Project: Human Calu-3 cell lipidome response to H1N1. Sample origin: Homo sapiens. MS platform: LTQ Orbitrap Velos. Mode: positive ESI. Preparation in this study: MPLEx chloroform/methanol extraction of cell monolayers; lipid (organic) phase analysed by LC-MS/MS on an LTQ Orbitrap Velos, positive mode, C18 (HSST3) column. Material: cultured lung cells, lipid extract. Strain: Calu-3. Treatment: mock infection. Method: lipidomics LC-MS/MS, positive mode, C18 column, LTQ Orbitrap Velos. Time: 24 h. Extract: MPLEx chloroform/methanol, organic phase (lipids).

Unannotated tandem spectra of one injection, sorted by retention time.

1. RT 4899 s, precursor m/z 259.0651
**DOMINANT (>40%)** 199.1377, 217.1175, 241.1936
**INTERMEDIATE (10-40%)** 90.0803, 123.1316, 170.9692, 175.2207, 177.1094, 189.0434, 230.2329, 242.1970
**MINOR (<10%)** 91.0745, 93.0742, 107.0784, 146.9406, 149.0274, 157.0722, 163.1681, 182.9169, 200.0632, 201.2228, 215.1318

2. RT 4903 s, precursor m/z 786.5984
**DOMINANT (>40%)** 183.9848
**INTERMEDIATE (10-40%)** 768.6030
**MINOR (<10%)** 392.2950, 478.3933, 487.4785, 504.3572, 505.5435, 558.3691, 625.7272, 663.8374, 699.4154, 701.5806, 702.9785, 712.3036, 722.2760, 726.5488, 727.6134, 741.6649, 758.8647, 769.7180, 777.5918, 778.3746

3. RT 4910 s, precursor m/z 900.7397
**DOMINANT (>40%)** 183.9391, 841.7483, 882.6356, 883.7960
**INTERMEDIATE (10-40%)** 601.6451, 603.6744, 715.6722, 837.7670, 840.8811, 865.8407, 868.7849
**MINOR (<10%)** 492.3624, 504.3501, 579.6115, 599.5484, 602.6519, 620.5195, 627.5297, 717.5073, 770.6085, 865.1558, 869.5189

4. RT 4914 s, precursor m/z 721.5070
**DOMINANT (>40%)** 184.0662
**INTERMEDIATE (10-40%)** 580.6035, 581.5809, 594.5547, 661.7119, 664.8995, 677.2988, 702.6025, 703.4286
**MINOR (<10%)** 465.2410, 547.3770, 549.4450, 619.4457, 635.7789, 641.3078, 662.8955, 665.7021, 679.2461, 680.5255, 689.7551, 699.8438, 704.0302

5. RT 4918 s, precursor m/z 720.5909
**DOMINANT (>40%)** 184.0164, 594.4136, 702.8234
**INTERMEDIATE (10-40%)** 406.1009, 454.3734, 531.5349, 573.6702, 579.3914, 580.4996, 593.5209, 612.8802, 620.5894, 645.6337, 646.7424, 647.6479, 660.3792, 676.4562, 677.4479, 702.1912, 703.4569, 710.7289, 711.4506

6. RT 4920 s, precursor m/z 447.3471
**DOMINANT (>40%)** 141.0728, 289.0913
**INTERMEDIATE (10-40%)** 307.1971, 429.3083
**MINOR (<10%)** 149.0292, 387.0118, 389.0858, 430.3526

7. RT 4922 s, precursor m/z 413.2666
**DOMINANT (>40%)** 301.1513
**INTERMEDIATE (10-40%)** 395.3487
**MINOR (<10%)** 170.9599, 250.2228, 325.0798, 352.1881, 353.0786, 354.2991, 368.7525, 371.3221, 394.3640, 396.1558, 403.9486

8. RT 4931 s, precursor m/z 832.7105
**DOMINANT (>40%)** 183.9500
**INTERMEDIATE (10-40%)** 185.0564
**MINOR (<10%)** 186.0970, 355.0397, 649.4857, 745.6001, 773.5857, 814.2228, 815.2258, 815.9926

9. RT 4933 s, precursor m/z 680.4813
**DOMINANT (>40%)** 662.3854, 663.3791
**INTERMEDIATE (10-40%)** 354.2409, 377.2492, 405.3348, 483.2798, 504.3605, 505.4828, 540.8549, 552.2811, 560.4078, 567.3608, 594.9689, 608.8269, 618.4949, 620.5288, 622.2726, 624.3932, 636.6272, 638.3201, 644.2675, 671.5791

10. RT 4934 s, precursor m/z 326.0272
**DOMINANT (>40%)** 266.0057, 266.9893
**INTERMEDIATE (10-40%)** 224.9788
**MINOR (<10%)** 222.9939, 223.9781, 248.9733

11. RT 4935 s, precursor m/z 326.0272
**DOMINANT (>40%)** 265.9409, 266.9050
**MINOR (<10%)** 233.1449, 234.0983, 265.0192, 268.0378, 307.1808, 308.1534, 309.1498

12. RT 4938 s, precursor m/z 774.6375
**DOMINANT (>40%)** 183.9941
**INTERMEDIATE (10-40%)** 731.5562, 756.4955
**MINOR (<10%)** 486.2779, 529.3944, 651.2689, 652.0310, 712.9210, 714.0193, 757.3381, 758.7013

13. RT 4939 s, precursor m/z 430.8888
**DOMINANT (>40%)** 318.8894, 320.8799
**INTERMEDIATE (10-40%)** 208.8810
**MINOR (<10%)** 210.8943, 413.3831

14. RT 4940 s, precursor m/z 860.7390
**DOMINANT (>40%)** 184.0072
**INTERMEDIATE (10-40%)** 185.0056, 842.6871, 843.6849
**MINOR (<10%)** 186.0895, 309.2324, 450.2920, 466.3621, 561.6657, 575.5417, 604.0054, 673.4181, 675.6857, 677.8320, 704.7601, 761.9089, 798.9573, 799.8314, 800.6180, 801.5254, 802.4318, 852.0037

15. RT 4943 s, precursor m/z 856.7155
**DOMINANT (>40%)** 184.0261
**MINOR (<10%)** 600.6375, 796.7528, 797.6461, 838.7292

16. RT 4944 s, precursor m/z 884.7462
**DOMINANT (>40%)** 184.0040
**MINOR (<10%)** 184.9788, 504.4073, 602.3853, 799.7234, 824.7413, 825.7947, 866.0875, 867.1013, 868.0837

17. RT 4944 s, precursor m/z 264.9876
**DOMINANT (>40%)** 222.9766, 223.9782, 264.9871
**INTERMEDIATE (10-40%)** 224.9789
**MINOR (<10%)** 221.9927, 247.9720

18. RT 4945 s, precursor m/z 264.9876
**DOMINANT (>40%)** 247.1893
**INTERMEDIATE (10-40%)** 191.1771, 205.0849, 207.1782, 209.2358, 219.2741, 222.1231, 246.1738
**MINOR (<10%)** 85.0991, 124.1088, 137.1222, 149.1292, 159.1804, 167.1663, 181.0709, 221.1773, 223.1746, 229.2649, 236.0573, 237.2149, 248.0851, 248.8898

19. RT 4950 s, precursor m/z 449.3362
**DOMINANT (>40%)** 431.3130
**INTERMEDIATE (10-40%)** 290.2181, 291.2317, 389.1473, 390.1585, 391.2015, 432.3188
**MINOR (<10%)** 141.1051, 179.0382, 309.3261, 331.2393, 347.3327, 361.3550, 366.3753, 387.3048, 393.1492, 402.3705, 405.2508, 405.9854, 407.2125, 440.2998, 440.9659

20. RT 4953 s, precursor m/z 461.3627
**DOMINANT (>40%)** 443.3682, 444.3547
**INTERMEDIATE (10-40%)** 141.1394, 289.1765, 303.2234, 321.2083, 329.2582, 377.2705, 401.1236, 402.0874, 403.2669, 418.2090, 419.2556, 425.4506, 442.7160, 452.1776, 459.2178
**MINOR (<10%)** 155.1494, 307.1935, 405.3509, 417.2407, 420.2481

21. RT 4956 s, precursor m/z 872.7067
**DOMINANT (>40%)** 184.0309
**INTERMEDIATE (10-40%)** 575.5677, 599.6202, 687.7393, 813.6045, 854.7651, 855.6678
**MINOR (<10%)** 185.0397, 464.4470, 490.4915, 492.3961, 504.3787, 573.5686, 601.5969, 616.4213, 727.7571, 748.6383, 749.7620, 812.6877, 828.3396, 830.0333, 860.9941

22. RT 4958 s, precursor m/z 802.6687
**DOMINANT (>40%)** 183.9594
**INTERMEDIATE (10-40%)** 784.4639
**MINOR (<10%)** 184.9063, 579.6741, 619.6418, 742.3401, 744.5945, 785.2916

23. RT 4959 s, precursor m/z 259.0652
**DOMINANT (>40%)** 199.1461, 217.0836, 231.1648, 241.1131, 242.2517
**INTERMEDIATE (10-40%)** 103.0856, 120.9697, 123.0663, 149.0964, 151.0984, 159.0846, 161.2088, 187.1506, 197.1051, 200.1728, 213.1986, 215.0558, 216.1517, 223.2427, 224.0749, 232.0928, 240.1526

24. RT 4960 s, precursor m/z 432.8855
**DOMINANT (>40%)** 320.8734, 322.8747
**INTERMEDIATE (10-40%)** 318.9197, 415.2942
**MINOR (<10%)** 208.9213, 210.9088, 414.3467

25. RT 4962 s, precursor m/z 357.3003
**DOMINANT (>40%)** 269.0343, 315.1280, 329.2543, 339.1043, 340.1262
**INTERMEDIATE (10-40%)** 107.9113, 123.0453, 132.0324, 197.1116, 208.2353, 209.0993, 214.0322, 230.0158, 231.0282, 254.1759, 269.9916, 293.0822, 295.1308, 297.0610, 298.2029, 299.1117, 313.1256

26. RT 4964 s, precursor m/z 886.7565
**DOMINANT (>40%)** 184.0068
**INTERMEDIATE (10-40%)** 185.0715, 826.7378, 827.7650, 868.3110, 869.1233
**MINOR (<10%)** 466.3785, 506.6744, 508.5941, 567.3698, 604.2751, 621.7147, 629.7158, 700.2043, 740.7501, 824.9672, 829.6283, 840.8046, 850.6250, 851.7433, 857.1517, 870.0349

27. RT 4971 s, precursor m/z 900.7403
**DOMINANT (>40%)** 184.0351, 841.7893, 882.7914, 883.9506
**INTERMEDIATE (10-40%)** 464.4455, 492.4512, 601.5503, 603.7277, 841.0736, 881.7965
**MINOR (<10%)** 465.3998, 504.4412, 515.7457, 582.4944, 599.4421, 618.4604, 619.4838, 620.7479, 621.6625, 813.5686, 842.8751, 844.0602

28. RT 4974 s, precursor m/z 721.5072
**DOMINANT (>40%)** 184.0544, 703.4027
**INTERMEDIATE (10-40%)** 595.4629, 661.0806, 677.2733, 678.9756, 685.3699, 702.7596, 704.5398, 712.3514
**MINOR (<10%)** 275.0744, 395.2831, 397.2571, 435.1403, 482.4220, 508.3975, 592.4568, 609.9639, 638.7010, 661.8610, 662.8887, 694.9956

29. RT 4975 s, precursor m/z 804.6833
**DOMINANT (>40%)** 183.9397
**INTERMEDIATE (10-40%)** 786.5419
**MINOR (<10%)** 184.9988, 186.0869, 566.4481, 591.3806, 663.6198, 744.3896, 745.5586, 746.6213, 787.6571

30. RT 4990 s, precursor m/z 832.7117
**DOMINANT (>40%)** 183.9778
**INTERMEDIATE (10-40%)** 184.9393
**MINOR (<10%)** 186.0298, 355.1479, 576.4246, 745.5879, 773.6534, 814.3530, 815.3849
